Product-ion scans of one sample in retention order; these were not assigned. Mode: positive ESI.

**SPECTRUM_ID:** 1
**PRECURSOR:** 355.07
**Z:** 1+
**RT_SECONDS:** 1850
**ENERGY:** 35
# Product m/z	Intensity
266.98	100.0
285.08	14.5
337.10	5.6
339.15	5.1
284.47	4.1

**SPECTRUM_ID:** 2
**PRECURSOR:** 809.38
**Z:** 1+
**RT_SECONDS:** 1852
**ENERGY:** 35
# Product m/z	Intensity
791.57	100.0
648.53	61.4
792.61	53.4
790.93	35.9
773.46	27.7
774.55	15.9
630.43	12.2
747.53	12.1
447.30	12.0
647.89	11.8
765.56	11.0
665.38	9.7
781.59	8.6
748.50	7.9

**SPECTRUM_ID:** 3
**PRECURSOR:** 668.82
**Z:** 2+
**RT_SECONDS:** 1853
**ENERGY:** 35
# Product m/z	Intensity
582.87	100.0
650.05	81.6
889.65	71.4
651.03	67.0
576.34	66.6
760.48	51.5
553.99	46.1
659.41	40.0
689.48	31.7
648.29	31.5
1017.73	30.8
761.44	24.0
461.28	22.7
574.51	21.7

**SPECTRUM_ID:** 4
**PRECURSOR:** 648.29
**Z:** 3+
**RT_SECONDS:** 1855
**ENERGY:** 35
# Product m/z	Intensity
630.22	100.0
631.37	54.7
612.22	29.5
636.24	19.8
602.13	16.9
611.27	16.0
809.53	12.5
628.08	11.7
742.09	11.1
567.66	10.9
639.05	10.8
588.35	10.6
584.35	10.5
534.04	10.0

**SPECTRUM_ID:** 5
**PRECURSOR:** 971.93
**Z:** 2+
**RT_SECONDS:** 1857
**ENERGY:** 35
# Product m/z	Intensity
809.53	100.0
954.14	42.3
722.52	38.1
1116.55	35.0
1482.81	34.6
922.54	33.1
1134.50	30.4
1195.70	29.1
1324.72	17.3
1553.86	14.8
1003.52	14.4
1203.68	12.2
1425.93	11.9
1221.68	11.8

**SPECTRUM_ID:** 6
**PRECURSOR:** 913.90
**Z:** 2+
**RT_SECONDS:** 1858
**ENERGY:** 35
# Product m/z	Intensity
895.97	100.0
809.42	41.0
791.51	37.2
1000.52	31.6
887.39	21.4
1018.57	14.3
722.41	11.9
704.60	9.1
890.91	7.1
1087.41	7.1
896.77	6.7
1017.94	6.6
774.32	6.1
1105.50	5.9

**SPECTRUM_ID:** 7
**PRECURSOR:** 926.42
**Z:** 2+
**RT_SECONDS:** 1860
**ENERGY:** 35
# Product m/z	Intensity
909.18	100.0
908.37	71.2
870.19	53.4
895.12	41.7
904.46	39.0
447.30	35.8
912.84	31.1
900.24	25.7
1107.64	24.9
890.44	16.2
1405.80	16.2
860.87	15.9
631.51	15.1
917.48	14.7

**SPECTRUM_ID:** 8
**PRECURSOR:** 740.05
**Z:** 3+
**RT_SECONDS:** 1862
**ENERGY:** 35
# Product m/z	Intensity
673.53	100.0
1009.80	20.2
722.26	15.2
723.20	7.0
721.55	6.3
693.99	4.7
704.16	4.3
626.14	3.4
720.09	3.1

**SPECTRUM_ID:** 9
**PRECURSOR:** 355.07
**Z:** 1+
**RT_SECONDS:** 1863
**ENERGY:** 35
# Product m/z	Intensity
267.00	100.0
285.02	14.9
336.92	8.8
339.10	3.9

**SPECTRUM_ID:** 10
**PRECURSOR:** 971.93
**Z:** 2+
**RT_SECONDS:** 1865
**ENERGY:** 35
# Product m/z	Intensity
809.53	100.0
722.50	41.9
1116.58	33.3
953.94	31.9
1482.73	26.5
1134.57	26.2
954.73	25.6
810.63	24.2
922.49	23.4
1195.72	22.0
1483.91	14.3
1324.73	13.9
1203.64	13.2
1221.58	13.1

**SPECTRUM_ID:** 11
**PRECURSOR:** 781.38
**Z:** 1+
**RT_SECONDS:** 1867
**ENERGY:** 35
# Product m/z	Intensity
763.43	100.0
764.61	29.3
620.60	21.3
745.46	13.2
447.28	8.6
746.62	7.8
719.49	7.5
737.57	5.8
276.30	5.8
602.39	5.6
637.60	5.0
751.55	4.8
572.30	4.7
589.25	4.5

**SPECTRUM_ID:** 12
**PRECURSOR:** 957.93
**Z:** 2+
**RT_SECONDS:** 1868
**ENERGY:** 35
# Product m/z	Intensity
781.49	100.0
940.29	71.3
1116.54	48.0
939.56	47.7
1134.55	38.2
1454.85	36.6
694.55	36.5
763.41	27.5
1167.71	26.7
894.60	22.2
1203.66	20.2
1296.78	18.4
1221.54	17.0
676.52	14.7

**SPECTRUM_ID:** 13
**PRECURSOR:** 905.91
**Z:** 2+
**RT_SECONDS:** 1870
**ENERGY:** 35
# Product m/z	Intensity
888.22	100.0
887.55	55.6
631.50	47.4
793.50	38.3
1162.50	25.3
1144.56	23.6
1000.58	19.7
706.52	12.6
775.49	12.4
1018.56	11.3
879.14	10.6
886.81	10.5
447.26	10.0
792.42	8.6

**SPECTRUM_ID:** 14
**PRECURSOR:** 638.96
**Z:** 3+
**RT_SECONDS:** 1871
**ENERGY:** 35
# Product m/z	Intensity
620.89	100.0
621.68	67.3
579.29	50.6
629.63	42.4
403.92	28.3
603.40	27.3
525.14	26.4
592.84	24.3
619.32	21.6
595.35	18.7
574.86	17.8
578.57	17.3
694.56	15.2
533.84	14.6

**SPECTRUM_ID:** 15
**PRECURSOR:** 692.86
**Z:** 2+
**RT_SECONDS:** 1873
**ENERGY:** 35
# Product m/z	Intensity
836.53	100.0
949.67	79.4
650.56	65.0
675.31	56.2
684.07	54.5
765.53	44.7
613.92	36.2
1112.72	23.2
653.49	21.2
837.63	17.8
551.40	17.1
950.76	15.5
1110.63	13.9
514.27	13.7

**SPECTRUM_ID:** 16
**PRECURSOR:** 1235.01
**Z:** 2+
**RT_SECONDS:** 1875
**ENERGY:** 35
# Product m/z	Intensity
1019.32	100.0
1510.82	52.9
1511.80	23.1
1010.31	15.7
730.20	15.5
1098.62	10.6
801.32	7.9
1668.84	7.8
1581.93	7.5
659.15	6.5
906.06	6.3
1493.78	4.7
1669.94	4.3
870.59	4.3

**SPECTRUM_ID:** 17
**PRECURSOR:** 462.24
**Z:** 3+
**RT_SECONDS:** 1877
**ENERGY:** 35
# Product m/z	Intensity
614.07	100.0
444.15	29.5
441.83	17.7
556.97	16.1
325.85	15.1
450.60	13.0
445.11	8.8
418.91	8.2
402.09	8.0
436.23	7.8
717.50	7.8
453.08	7.7
475.37	7.4
443.50	7.4

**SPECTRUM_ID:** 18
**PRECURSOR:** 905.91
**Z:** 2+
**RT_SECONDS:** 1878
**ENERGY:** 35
# Product m/z	Intensity
887.75	100.0
888.57	52.2
631.45	40.0
447.33	23.6
793.50	19.9
1162.54	18.1
1144.53	17.2
1000.52	14.1
792.32	10.0
647.44	9.9
878.84	9.1
775.47	9.0
706.45	7.6
1145.58	7.6

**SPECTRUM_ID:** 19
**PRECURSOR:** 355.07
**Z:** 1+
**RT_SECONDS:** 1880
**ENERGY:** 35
# Product m/z	Intensity
267.03	100.0
285.06	16.1
337.13	6.7
339.14	4.2

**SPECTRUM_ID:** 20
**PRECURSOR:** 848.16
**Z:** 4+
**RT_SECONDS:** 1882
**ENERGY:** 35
# Product m/z	Intensity
1042.89	100.0
976.86	94.3
1009.89	93.1
943.19	55.9
954.79	16.1
782.44	15.4
745.74	11.3
1036.96	9.7
777.97	8.2
1004.11	8.2
924.21	8.2
795.03	5.6
868.82	5.5
942.52	5.2

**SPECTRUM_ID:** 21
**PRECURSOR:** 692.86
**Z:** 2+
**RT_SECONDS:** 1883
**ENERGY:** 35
# Product m/z	Intensity
836.49	100.0
949.70	82.3
675.30	77.1
650.49	69.0
683.99	68.9
614.02	44.9
765.50	42.3
674.16	40.9
863.57	26.7
522.38	23.2
837.58	20.0
1112.79	18.9
653.78	18.8
514.26	18.2

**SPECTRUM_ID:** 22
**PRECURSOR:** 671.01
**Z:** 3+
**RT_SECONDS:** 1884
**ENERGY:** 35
# Product m/z	Intensity
800.24	100.0
661.73	71.4
712.19	53.2
791.32	41.6
652.98	36.0
885.20	24.9
1070.75	17.8
590.59	17.7
577.65	15.6
586.52	13.1
763.46	13.0
746.52	12.0
653.94	9.3
1071.68	8.6

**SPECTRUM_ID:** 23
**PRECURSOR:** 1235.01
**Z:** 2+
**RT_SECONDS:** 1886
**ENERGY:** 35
# Product m/z	Intensity
1019.03	100.0
1019.73	99.3
1510.83	96.7
1511.82	48.4
1010.36	31.9
730.24	29.3
1098.63	26.7
1668.96	24.7
906.28	19.0
1217.76	17.5
801.21	15.4
1510.14	13.7
659.34	13.0
1581.75	10.3

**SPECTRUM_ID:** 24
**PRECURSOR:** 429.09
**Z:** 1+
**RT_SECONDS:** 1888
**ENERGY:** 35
# Product m/z	Intensity
341.10	100.0
358.71	11.1
411.08	10.4
410.14	6.9
318.98	6.2

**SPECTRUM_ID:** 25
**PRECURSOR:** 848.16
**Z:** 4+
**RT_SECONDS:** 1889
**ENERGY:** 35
# Product m/z	Intensity
1043.05	100.0
976.92	99.8
1010.03	97.9
943.33	53.8
782.57	17.4
955.36	10.7
778.10	10.3
954.61	9.4
745.58	8.9
1037.10	8.6
1004.05	8.5
1009.42	7.5
1042.43	7.2
942.70	7.1

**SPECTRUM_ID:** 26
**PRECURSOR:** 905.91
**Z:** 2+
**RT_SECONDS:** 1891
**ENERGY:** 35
# Product m/z	Intensity
793.50	100.0
887.78	79.7
1000.48	45.5
706.49	37.8
888.71	19.1
887.04	17.7
1018.45	17.6
447.34	14.8
1087.53	12.6
1019.66	12.0
792.45	9.5
775.48	8.7
869.38	7.7
774.33	7.7

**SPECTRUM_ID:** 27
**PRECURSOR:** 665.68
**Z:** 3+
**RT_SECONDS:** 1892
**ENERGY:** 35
# Product m/z	Intensity
712.23	100.0
791.77	56.7
648.34	22.5
647.35	16.6
792.63	16.2
528.50	11.6
877.25	9.2
656.50	9.2
783.71	8.1
914.52	7.0
713.16	6.1
454.18	5.0
552.02	4.9
653.51	4.9

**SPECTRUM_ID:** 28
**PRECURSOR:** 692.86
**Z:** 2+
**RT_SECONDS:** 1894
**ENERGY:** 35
# Product m/z	Intensity
836.58	100.0
949.65	83.3
675.62	77.4
674.08	64.1
650.56	62.8
684.16	55.0
614.07	47.5
674.99	38.2
765.57	32.2
863.64	29.1
522.46	25.2
654.11	23.3
655.85	21.7
653.47	21.5

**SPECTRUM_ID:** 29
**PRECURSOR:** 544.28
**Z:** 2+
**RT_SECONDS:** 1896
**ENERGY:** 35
# Product m/z	Intensity
680.43	100.0
526.16	98.5
356.03	91.1
512.51	73.9
793.55	61.6
408.30	59.4
446.19	48.1
525.53	42.4
527.10	34.4
535.14	31.8
295.27	30.9
498.01	29.4
509.08	27.8
593.49	20.7

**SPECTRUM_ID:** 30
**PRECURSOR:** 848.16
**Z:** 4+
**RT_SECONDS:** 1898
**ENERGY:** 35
# Product m/z	Intensity
1043.01	100.0
1010.00	91.2
976.94	82.2
943.26	54.5
782.54	16.2
955.46	11.1
924.23	8.8
745.61	8.5
954.59	8.4
778.07	7.0
1037.10	6.8
1004.19	6.8
868.95	6.7
733.35	5.4

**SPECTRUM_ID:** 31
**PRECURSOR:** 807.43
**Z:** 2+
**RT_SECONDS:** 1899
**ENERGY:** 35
# Product m/z	Intensity
1204.72	100.0
1205.78	53.9
1147.77	51.7
772.31	21.7
1148.79	20.5
1317.89	19.0
790.32	17.0
502.40	16.5
410.30	13.9
1318.88	12.6
382.44	11.5
887.60	11.0
1112.68	7.6
789.26	6.5

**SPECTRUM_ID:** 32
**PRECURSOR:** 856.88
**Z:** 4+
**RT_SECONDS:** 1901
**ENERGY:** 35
# Product m/z	Intensity
787.75	100.0
1049.98	14.8
950.74	13.6
927.51	12.2
838.53	12.2
874.44	12.1
898.14	11.6
926.90	9.7
974.56	9.6
839.47	8.7
513.46	8.3
783.17	7.8
971.81	7.1
879.16	6.2

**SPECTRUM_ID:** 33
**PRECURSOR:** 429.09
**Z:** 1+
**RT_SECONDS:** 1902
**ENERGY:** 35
# Product m/z	Intensity
340.98	100.0
411.09	12.5
358.91	7.2
357.97	6.4
410.04	6.4
319.08	4.3

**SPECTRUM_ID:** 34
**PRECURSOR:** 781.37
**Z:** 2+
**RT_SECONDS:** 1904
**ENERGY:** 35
# Product m/z	Intensity
764.52	100.0
966.06	97.7
765.38	82.9
733.09	58.0
976.97	50.4
1179.72	49.7
1050.59	48.8
667.56	46.9
763.89	42.0
932.31	41.3
1250.69	38.8
922.54	35.0
1180.74	32.6
773.53	25.0

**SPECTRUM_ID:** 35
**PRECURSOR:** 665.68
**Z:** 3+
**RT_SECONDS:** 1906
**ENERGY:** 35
# Product m/z	Intensity
792.23	100.0
711.98	33.2
877.33	16.4
712.64	15.9
528.59	10.3
783.67	5.1
395.20	5.1
367.28	4.6

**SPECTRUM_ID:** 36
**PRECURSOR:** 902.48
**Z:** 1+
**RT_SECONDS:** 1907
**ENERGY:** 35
# Product m/z	Intensity
753.51	100.0
736.38	65.3
771.45	64.6
754.44	46.9
510.26	44.6
884.57	42.5
885.56	33.5
528.35	32.9
624.37	27.8
625.40	26.0
607.38	23.8
660.41	22.9
642.44	20.6
589.29	19.5

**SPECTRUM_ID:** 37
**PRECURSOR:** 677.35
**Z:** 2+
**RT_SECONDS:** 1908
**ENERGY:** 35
# Product m/z	Intensity
575.51	100.0
563.94	73.5
618.93	50.8
1034.68	44.9
921.54	41.8
610.04	35.6
579.38	30.1
989.63	27.8
668.33	24.0
874.54	20.7
659.43	19.9
517.94	17.9
480.27	17.7
554.89	17.0

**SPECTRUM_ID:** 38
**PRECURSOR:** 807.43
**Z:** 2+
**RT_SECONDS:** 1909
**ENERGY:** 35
# Product m/z	Intensity
1204.75	100.0
1147.75	46.9
1317.88	20.8
1205.89	19.2
789.46	18.8
790.27	14.4
502.41	13.9
410.24	13.2
1148.75	13.1
788.62	12.7
772.23	12.2
887.65	11.6
447.22	9.6
382.28	8.7

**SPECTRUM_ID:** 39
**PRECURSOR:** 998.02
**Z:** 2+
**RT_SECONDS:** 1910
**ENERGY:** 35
# Product m/z	Intensity
741.60	100.0
1095.73	36.4
980.93	32.1
854.61	27.9
742.64	21.6
1422.89	18.5
1024.69	16.7
792.25	15.9
953.68	15.6
1210.83	15.2
1096.82	12.3
1123.48	10.5
1423.93	10.5
980.14	8.3

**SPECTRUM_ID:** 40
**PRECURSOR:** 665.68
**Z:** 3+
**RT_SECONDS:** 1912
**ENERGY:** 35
# Product m/z	Intensity
792.23	100.0
712.23	49.5
877.31	15.9
528.52	11.1
395.09	5.6
367.14	5.0
783.44	3.2
555.22	3.1

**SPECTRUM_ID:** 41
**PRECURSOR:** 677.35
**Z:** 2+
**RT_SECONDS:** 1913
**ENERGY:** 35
# Product m/z	Intensity
575.49	100.0
563.88	64.5
1034.69	50.3
618.96	48.4
921.57	38.4
609.92	33.4
668.49	32.4
579.40	31.3
989.59	28.5
659.65	25.8
874.55	20.8
480.28	17.9
822.52	17.2
613.50	16.9

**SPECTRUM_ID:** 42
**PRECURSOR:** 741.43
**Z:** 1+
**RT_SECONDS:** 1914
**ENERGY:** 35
# Product m/z	Intensity
724.57	100.0
723.57	31.6
707.51	18.9
681.52	16.5
706.55	9.7
664.51	8.8
567.44	7.7
453.44	6.6
514.34	6.2
531.46	6.0
471.48	6.0
585.39	5.2
584.40	4.7
497.31	4.6

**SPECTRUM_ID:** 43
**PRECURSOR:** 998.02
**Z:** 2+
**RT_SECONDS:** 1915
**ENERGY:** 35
# Product m/z	Intensity
741.56	100.0
1095.83	32.7
854.68	26.8
980.51	26.7
742.59	20.9
1422.94	19.3
1210.87	16.7
1024.68	15.4
792.26	15.0
953.68	14.7
877.27	13.0
981.18	12.8
1096.84	11.8
1123.57	9.7

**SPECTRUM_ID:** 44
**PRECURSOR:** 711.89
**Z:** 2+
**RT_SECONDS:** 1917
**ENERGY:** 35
# Product m/z	Intensity
741.58	100.0
854.60	38.3
569.29	21.1
953.68	18.7
606.07	18.3
682.36	12.0
742.60	11.0
328.11	10.0
470.20	8.5
548.49	8.0
654.50	5.5
703.30	5.5
855.59	5.4
1024.78	5.2

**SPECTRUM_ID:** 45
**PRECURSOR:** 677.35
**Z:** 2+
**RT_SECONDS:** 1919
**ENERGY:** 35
# Product m/z	Intensity
575.44	100.0
563.92	70.8
618.97	59.4
1034.75	38.9
921.59	36.8
609.94	34.4
579.39	33.3
989.61	31.9
668.40	29.4
874.60	22.4
659.42	20.0
480.29	18.5
566.49	18.2
1149.73	16.1

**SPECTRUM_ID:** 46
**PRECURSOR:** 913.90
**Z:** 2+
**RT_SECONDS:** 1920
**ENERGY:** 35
# Product m/z	Intensity
809.56	100.0
1000.44	38.1
722.45	29.8
896.05	29.6
887.36	29.2
1018.38	15.8
791.56	12.7
1035.64	11.8
1087.61	8.8
896.68	7.2
774.45	7.1
982.43	6.3
447.37	5.7
900.03	5.0

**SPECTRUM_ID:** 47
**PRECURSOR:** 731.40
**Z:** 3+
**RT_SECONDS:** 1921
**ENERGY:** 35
# Product m/z	Intensity
694.10	100.0
688.12	38.7
991.99	37.2
1070.72	27.7
878.31	22.7
536.16	21.6
1040.54	17.5
670.44	11.3
553.10	10.7
1071.76	10.7
853.55	9.6
770.27	9.6
1339.80	8.9
1122.76	7.0

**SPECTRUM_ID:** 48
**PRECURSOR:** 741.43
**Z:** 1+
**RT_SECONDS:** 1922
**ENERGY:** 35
# Product m/z	Intensity
724.55	100.0
723.67	39.4
707.59	17.9
612.44	12.7
681.52	12.0
664.55	10.5
594.51	10.1
706.57	9.3
567.48	9.2
584.50	7.9
453.35	7.8
531.48	7.7
722.75	7.6
585.48	6.0

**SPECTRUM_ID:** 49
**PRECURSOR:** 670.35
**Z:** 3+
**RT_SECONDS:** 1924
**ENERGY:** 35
# Product m/z	Intensity
661.36	100.0
577.48	82.6
1070.93	53.1
583.65	38.9
653.29	37.5
651.59	36.5
652.37	35.9
799.10	25.5
711.98	19.2
633.76	17.4
745.51	15.2
586.64	14.2
555.87	14.1
1171.75	13.0

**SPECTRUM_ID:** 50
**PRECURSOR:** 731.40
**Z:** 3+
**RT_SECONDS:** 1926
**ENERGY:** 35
# Product m/z	Intensity
694.11	100.0
992.04	35.4
688.03	30.3
1070.69	26.8
536.10	24.2
878.78	16.2
670.73	14.4
1071.73	13.1
1041.00	11.6
661.68	10.9
878.06	10.7
853.55	10.1
1040.22	9.8
552.94	9.4

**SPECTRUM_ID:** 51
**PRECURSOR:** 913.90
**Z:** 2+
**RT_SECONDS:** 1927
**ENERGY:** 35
# Product m/z	Intensity
809.48	100.0
896.07	56.8
1000.47	44.6
722.45	33.3
887.41	30.5
791.54	17.6
1018.52	17.1
1035.63	12.8
1087.57	10.0
774.45	6.8
1105.70	6.5
447.31	6.4
900.03	6.3
982.54	5.7

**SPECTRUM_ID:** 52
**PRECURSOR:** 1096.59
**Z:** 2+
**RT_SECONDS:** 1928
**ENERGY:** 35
# Product m/z	Intensity
1339.75	100.0
1023.94	46.4
1340.79	41.7
853.54	33.6
991.89	30.7
1070.68	18.3
1040.40	17.0
1079.47	16.1
1078.67	14.6
1539.03	11.8
1467.98	10.8
725.54	10.6
1321.71	9.9
740.52	8.8

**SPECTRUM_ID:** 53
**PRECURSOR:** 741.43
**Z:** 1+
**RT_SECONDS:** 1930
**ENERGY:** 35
# Product m/z	Intensity
724.62	100.0
723.73	46.3
612.33	29.5
594.29	18.4
707.58	17.5
681.52	15.1
706.71	11.7
567.39	11.1
722.66	11.1
505.22	10.0
584.40	9.5
664.47	8.4
585.40	7.7
541.30	7.0

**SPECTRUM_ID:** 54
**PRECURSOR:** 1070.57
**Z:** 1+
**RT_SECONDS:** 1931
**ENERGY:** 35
# Product m/z	Intensity
924.59	100.0
710.53	92.8
597.30	54.9
1052.73	48.3
809.60	42.3
844.69	40.3
1051.88	29.1
468.41	22.3
371.29	21.6
682.50	21.3
340.34	19.7
781.60	17.3
579.15	15.5
1020.68	14.6

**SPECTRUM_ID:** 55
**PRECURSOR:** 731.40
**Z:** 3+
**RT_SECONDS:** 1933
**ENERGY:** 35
# Product m/z	Intensity
694.14	100.0
688.19	42.4
1070.71	30.8
992.40	21.3
991.69	19.7
1040.49	17.0
535.98	16.4
878.14	14.9
670.73	13.6
1071.75	11.0
661.74	10.4
878.90	9.8
553.00	9.0
853.58	9.0

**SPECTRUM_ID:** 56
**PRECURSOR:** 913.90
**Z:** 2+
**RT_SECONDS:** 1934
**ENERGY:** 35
# Product m/z	Intensity
809.54	100.0
1000.51	42.9
896.01	37.7
887.32	31.1
896.78	28.6
722.48	28.5
810.58	23.8
1018.52	14.0
1001.63	13.4
791.56	13.3
1087.54	10.1
1035.63	8.9
792.52	7.4
888.41	7.4

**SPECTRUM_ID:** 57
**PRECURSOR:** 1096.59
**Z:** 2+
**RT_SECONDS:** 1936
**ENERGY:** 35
# Product m/z	Intensity
1339.84	100.0
1023.96	44.8
1340.84	41.7
853.59	37.5
1078.83	24.3
1070.62	23.0
992.27	15.7
1014.97	14.5
991.61	13.3
1539.02	12.9
982.90	12.2
1079.78	12.1
725.57	11.0
1467.84	10.7

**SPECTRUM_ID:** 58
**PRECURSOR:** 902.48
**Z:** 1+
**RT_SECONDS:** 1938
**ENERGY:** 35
# Product m/z	Intensity
884.34	100.0
753.46	90.5
883.42	86.0
771.56	65.3
782.50	62.6
736.50	58.6
781.55	52.1
885.37	46.8
528.27	42.3
754.45	41.0
783.52	39.3
510.35	36.5
607.24	25.6
625.50	24.8

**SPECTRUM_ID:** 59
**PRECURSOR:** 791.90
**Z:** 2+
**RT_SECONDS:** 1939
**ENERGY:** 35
# Product m/z	Intensity
741.53	100.0
774.23	44.3
854.68	37.7
742.61	18.3
953.71	16.8
663.60	15.4
775.26	14.5
606.17	13.3
773.03	13.2
1095.80	13.2
729.34	12.6
1024.78	12.3
712.28	10.7
842.47	10.6

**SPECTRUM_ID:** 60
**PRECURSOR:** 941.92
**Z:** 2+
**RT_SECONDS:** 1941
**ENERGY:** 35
# Product m/z	Intensity
749.40	100.0
1422.79	40.0
1116.64	34.5
1135.63	34.4
662.43	33.3
1134.56	33.2
1464.72	28.9
419.33	27.3
1446.76	25.3
862.60	22.2
924.74	20.5
1493.79	19.0
750.57	17.5
1264.73	17.0

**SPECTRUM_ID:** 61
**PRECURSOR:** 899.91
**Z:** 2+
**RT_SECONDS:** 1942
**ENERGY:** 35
# Product m/z	Intensity
781.42	100.0
882.18	73.4
1000.42	60.2
881.35	35.2
763.49	26.6
876.59	21.8
694.54	20.9
887.43	18.0
1018.52	15.9
1105.56	11.3
447.38	9.9
1087.49	9.6
877.76	8.4
1007.78	8.1

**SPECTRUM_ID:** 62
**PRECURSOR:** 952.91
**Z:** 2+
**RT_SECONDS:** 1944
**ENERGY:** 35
# Product m/z	Intensity
934.97	100.0
829.72	70.1
1486.74	66.1
907.84	65.7
935.64	63.4
1156.60	58.2
1444.79	55.9
936.65	55.1
1657.74	51.9
930.89	51.6
749.43	47.6
771.65	41.7
770.71	36.7
934.15	34.8

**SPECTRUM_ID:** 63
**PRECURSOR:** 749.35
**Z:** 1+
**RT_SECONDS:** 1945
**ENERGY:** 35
# Product m/z	Intensity
731.49	100.0
730.52	76.3
732.43	37.9
729.72	21.1
712.42	17.8
605.11	17.2
714.39	14.3
713.48	14.2
586.31	13.6
419.39	12.2
585.28	10.9
603.40	9.5
702.87	9.3
514.16	8.4

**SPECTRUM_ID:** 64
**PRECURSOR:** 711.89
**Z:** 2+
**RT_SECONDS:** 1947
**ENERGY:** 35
# Product m/z	Intensity
741.59	100.0
854.69	45.1
569.32	24.3
953.75	20.4
605.94	19.7
742.70	11.9
548.55	11.8
328.13	11.3
682.29	11.1
694.30	10.1
1024.78	9.0
703.15	9.0
664.29	8.7
693.31	8.6

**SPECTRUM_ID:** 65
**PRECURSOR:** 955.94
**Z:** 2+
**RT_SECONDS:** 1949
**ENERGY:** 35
# Product m/z	Intensity
777.54	100.0
690.48	46.5
890.62	34.4
1116.55	34.3
1450.86	28.4
1134.51	27.2
1163.76	25.9
447.35	24.1
778.53	21.9
1003.62	21.5
1464.70	21.0
938.70	18.6
1221.57	16.8
1521.84	15.9

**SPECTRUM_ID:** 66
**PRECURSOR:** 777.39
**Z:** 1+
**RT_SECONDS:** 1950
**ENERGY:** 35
# Product m/z	Intensity
759.49	100.0
760.49	72.9
633.44	34.2
447.32	29.1
742.49	18.6
741.50	17.2
715.49	14.8
733.55	12.6
586.34	12.5
276.28	11.5
716.48	10.5
390.21	9.1
747.56	9.0
585.39	8.3

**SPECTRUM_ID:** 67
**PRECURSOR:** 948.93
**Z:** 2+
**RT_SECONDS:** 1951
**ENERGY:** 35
# Product m/z	Intensity
1434.91	100.0
1433.93	80.9
1435.85	74.3
778.47	65.6
777.48	64.6
930.34	59.8
1505.86	57.0
760.56	51.5
1118.65	47.0
891.79	42.6
779.60	40.0
824.54	36.1
691.57	36.1
1506.84	33.4

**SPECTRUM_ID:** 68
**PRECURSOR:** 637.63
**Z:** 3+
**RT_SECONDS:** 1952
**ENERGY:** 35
# Product m/z	Intensity
620.62	100.0
619.20	92.1
619.95	88.8
777.69	79.6
761.54	73.5
621.98	48.3
832.95	46.4
690.65	42.7
447.41	40.0
732.91	37.9
601.70	36.8
1021.46	35.9
759.58	33.3
625.35	28.9

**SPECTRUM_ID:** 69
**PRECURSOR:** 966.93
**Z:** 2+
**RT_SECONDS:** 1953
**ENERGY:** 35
# Product m/z	Intensity
945.36	100.0
949.79	94.3
921.79	91.1
936.34	72.9
843.91	48.0
770.43	43.5
799.51	42.5
912.91	40.2
958.79	38.9
1472.90	36.2
948.98	32.6
958.00	30.3
1543.94	30.3
940.74	29.6

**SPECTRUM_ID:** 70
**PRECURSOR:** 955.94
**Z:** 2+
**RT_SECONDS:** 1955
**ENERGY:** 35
# Product m/z	Intensity
777.48	100.0
690.52	46.3
1116.52	36.4
890.61	31.4
1134.53	30.4
1163.70	29.3
1450.79	28.9
447.32	27.1
1003.60	22.3
778.54	20.3
1464.68	20.0
1446.72	17.4
938.72	17.4
1521.82	17.0

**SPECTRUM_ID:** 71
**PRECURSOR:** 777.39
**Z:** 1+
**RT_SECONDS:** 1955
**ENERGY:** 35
# Product m/z	Intensity
759.44	100.0
760.49	67.0
633.43	33.8
447.38	25.2
742.46	18.1
741.48	15.9
715.51	14.1
586.38	13.6
733.48	12.5
276.21	11.0
716.52	9.0
390.32	8.6
585.38	7.9
747.56	7.8

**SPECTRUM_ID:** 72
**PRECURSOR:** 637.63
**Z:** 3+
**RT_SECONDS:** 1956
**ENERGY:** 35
# Product m/z	Intensity
620.25	100.0
619.23	73.8
602.40	34.7
576.60	24.6
577.44	22.4
593.29	21.8
565.05	18.8
420.35	18.1
607.37	18.0
601.24	17.0
609.44	16.3
402.11	16.1
416.14	15.6
780.92	14.5

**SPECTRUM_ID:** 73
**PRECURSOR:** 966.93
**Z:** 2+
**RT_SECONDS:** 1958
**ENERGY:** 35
# Product m/z	Intensity
945.19	100.0
921.82	91.2
949.80	89.8
936.69	58.8
1472.85	49.6
912.80	43.8
843.59	43.3
799.51	42.9
1543.92	38.6
770.41	37.3
952.38	37.2
936.02	37.1
940.85	35.9
949.03	35.8

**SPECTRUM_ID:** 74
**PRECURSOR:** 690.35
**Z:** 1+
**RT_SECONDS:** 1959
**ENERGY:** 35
# Product m/z	Intensity
672.51	100.0
655.45	96.1
673.46	84.5
447.35	56.2
654.54	27.2
628.51	18.5
276.18	17.7
671.78	16.4
390.34	16.1
646.45	15.6
629.56	13.2
611.44	10.6
633.54	8.8
637.42	8.5

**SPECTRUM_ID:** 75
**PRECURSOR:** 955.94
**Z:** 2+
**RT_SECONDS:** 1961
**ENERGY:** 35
# Product m/z	Intensity
777.49	100.0
690.53	47.3
1450.85	36.9
890.56	36.5
1116.54	36.0
1134.49	33.1
1163.75	31.5
938.22	29.6
1464.58	26.0
1003.58	24.4
1221.60	22.7
447.42	22.4
1521.77	20.8
1446.66	19.6

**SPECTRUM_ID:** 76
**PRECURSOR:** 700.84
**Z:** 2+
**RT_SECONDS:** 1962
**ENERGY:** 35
# Product m/z	Intensity
764.56	100.0
934.65	35.5
617.45	30.1
637.32	27.5
489.35	25.7
376.34	20.4
1025.56	17.9
912.54	12.4
877.63	12.4
619.43	12.0
784.48	11.4
682.72	10.4
1097.73	10.0
601.40	9.7

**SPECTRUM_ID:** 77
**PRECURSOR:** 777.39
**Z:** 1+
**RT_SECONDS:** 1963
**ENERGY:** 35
# Product m/z	Intensity
759.55	100.0
760.52	69.6
633.46	33.1
447.32	27.2
742.52	17.5
741.52	16.4
715.58	14.2
586.32	13.5
276.21	11.2
733.55	10.9
716.54	9.9
390.31	8.9
585.33	8.3
747.49	7.8

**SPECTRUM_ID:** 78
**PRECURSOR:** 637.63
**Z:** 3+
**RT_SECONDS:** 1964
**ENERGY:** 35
# Product m/z	Intensity
619.25	100.0
601.31	72.2
620.33	43.0
602.17	24.5
506.12	21.9
609.43	17.0
573.10	15.5
449.11	13.4
576.06	13.4
576.94	13.4
591.35	12.0
600.70	10.6
593.36	10.1
463.17	9.3

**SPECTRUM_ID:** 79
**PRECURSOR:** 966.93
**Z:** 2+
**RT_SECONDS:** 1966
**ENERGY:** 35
# Product m/z	Intensity
949.36	100.0
936.41	73.5
945.34	70.5
921.82	66.7
958.32	47.0
1472.84	38.2
912.80	34.1
843.82	33.6
952.42	32.0
770.46	31.4
799.45	31.2
950.28	25.6
1543.87	24.5
1163.74	21.7

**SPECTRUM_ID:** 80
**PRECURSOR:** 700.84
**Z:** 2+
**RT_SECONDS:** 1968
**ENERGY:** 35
# Product m/z	Intensity
764.59	100.0
934.63	36.2
617.40	29.0
489.38	24.1
691.08	21.4
376.32	20.6
637.53	18.8
1025.70	14.9
601.29	14.8
877.69	13.7
682.79	13.4
912.62	11.3
619.28	11.2
636.88	8.3

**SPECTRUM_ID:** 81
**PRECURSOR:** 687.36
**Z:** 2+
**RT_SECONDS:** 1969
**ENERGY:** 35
# Product m/z	Intensity
1012.73	100.0
802.59	12.1
362.15	11.3
669.70	11.1
560.35	9.9
587.12	8.6
668.72	8.5
507.07	8.5
667.45	7.0
1140.66	5.7
814.49	4.7
347.39	4.2
671.67	4.2
344.08	4.0

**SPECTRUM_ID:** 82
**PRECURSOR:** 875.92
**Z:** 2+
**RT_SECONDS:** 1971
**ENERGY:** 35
# Product m/z	Intensity
1056.75	100.0
1374.67	66.8
547.40	61.7
377.24	43.0
857.37	39.1
660.50	37.5
1204.64	37.2
745.06	34.0
1170.72	32.4
773.57	30.4
858.51	27.9
1275.63	27.2
844.00	26.8
1341.98	25.3

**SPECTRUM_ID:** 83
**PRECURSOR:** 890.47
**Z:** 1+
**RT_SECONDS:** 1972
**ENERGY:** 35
# Product m/z	Intensity
872.71	100.0
873.65	64.7
690.42	46.7
872.03	35.6
855.65	26.7
777.55	19.4
854.60	18.5
633.43	18.1
447.32	17.8
828.67	10.7
846.68	9.9
871.19	9.1
699.49	8.7
478.45	7.7

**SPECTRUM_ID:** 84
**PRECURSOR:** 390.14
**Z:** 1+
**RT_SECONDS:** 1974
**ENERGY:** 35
# Product m/z	Intensity
372.09	100.0
319.04	63.2
362.18	43.6
373.19	37.1
299.04	23.9
317.17	11.2
345.12	10.6
175.12	9.8
301.02	8.1
248.12	8.0
303.08	7.8
355.26	7.7
281.09	6.5
344.28	6.1

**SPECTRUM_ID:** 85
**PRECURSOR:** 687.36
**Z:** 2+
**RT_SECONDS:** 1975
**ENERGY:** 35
# Product m/z	Intensity
1012.69	100.0
802.60	11.7
362.18	10.5
669.47	10.4
506.95	9.9
586.90	8.3
560.47	7.5
667.41	7.4
1140.64	5.7
344.28	4.9
668.45	4.6
572.39	4.0
1027.51	3.5
234.17	3.5

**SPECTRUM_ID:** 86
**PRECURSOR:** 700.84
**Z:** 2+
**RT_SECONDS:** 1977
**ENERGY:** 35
# Product m/z	Intensity
691.07	100.0
682.27	52.1
764.54	47.6
637.27	20.3
683.26	19.9
934.62	18.0
667.39	13.1
563.54	12.3
617.45	12.2
489.39	10.3
376.27	9.8
601.32	9.6
1025.57	9.3
675.90	8.4

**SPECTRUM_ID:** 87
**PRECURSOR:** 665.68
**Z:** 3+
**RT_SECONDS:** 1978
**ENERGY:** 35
# Product m/z	Intensity
792.07	100.0
712.08	63.7
648.33	44.5
792.75	22.7
528.29	15.9
647.26	14.0
367.33	13.8
395.13	10.6
656.55	10.6
623.48	10.4
412.02	10.4
550.19	8.8
536.46	7.9
635.69	7.8

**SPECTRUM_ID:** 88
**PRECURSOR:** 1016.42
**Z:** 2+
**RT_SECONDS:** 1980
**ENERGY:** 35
# Product m/z	Intensity
898.44	100.0
998.65	52.3
1116.53	39.6
811.40	37.8
1284.67	26.8
1134.48	25.8
1571.80	24.5
812.58	19.9
447.46	19.3
1413.77	15.0
1203.57	13.7
899.49	13.0
1585.60	12.4
1221.60	12.1

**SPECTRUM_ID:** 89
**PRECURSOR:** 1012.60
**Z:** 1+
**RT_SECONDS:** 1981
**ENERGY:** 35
# Product m/z	Intensity
666.38	100.0
994.72	59.6
649.45	51.7
779.56	46.5
762.48	34.4
550.32	30.8
560.49	29.4
995.70	28.4
453.39	26.2
638.39	23.3
567.30	22.5
734.53	22.0
866.57	21.6
993.79	19.3

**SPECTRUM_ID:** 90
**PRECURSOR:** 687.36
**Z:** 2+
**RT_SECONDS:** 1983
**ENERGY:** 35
# Product m/z	Intensity
1012.74	100.0
802.55	12.9
669.62	12.8
362.11	11.0
506.87	9.9
586.94	8.8
560.42	8.3
667.43	8.1
1140.57	5.9
347.36	4.8
344.00	4.3
1027.53	4.1
572.38	3.9
234.16	3.6

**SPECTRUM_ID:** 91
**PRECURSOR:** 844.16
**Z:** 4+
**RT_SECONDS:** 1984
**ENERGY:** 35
# Product m/z	Intensity
1037.67	100.0
1004.63	81.1
971.60	61.1
937.89	43.4
955.02	18.1
745.50	9.8
1031.72	7.1
868.90	6.4
918.90	5.9
746.20	5.2
795.04	5.0
710.21	4.9
778.63	4.8
774.06	4.4

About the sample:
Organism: Homo sapiens
Instrument: Thermo LTQ XL
Sample: fraction: gel slice L; method: gel loaded with 2ug_Protein; material: sweat; treatment: exercise on treadmill; chromatography: Reversed phase; Easy-Spray PepMap 50µm x 150µm, 100Å, 2µm
Title: The in-gel proteomic characterization of exercise-induced sweat - (part III)
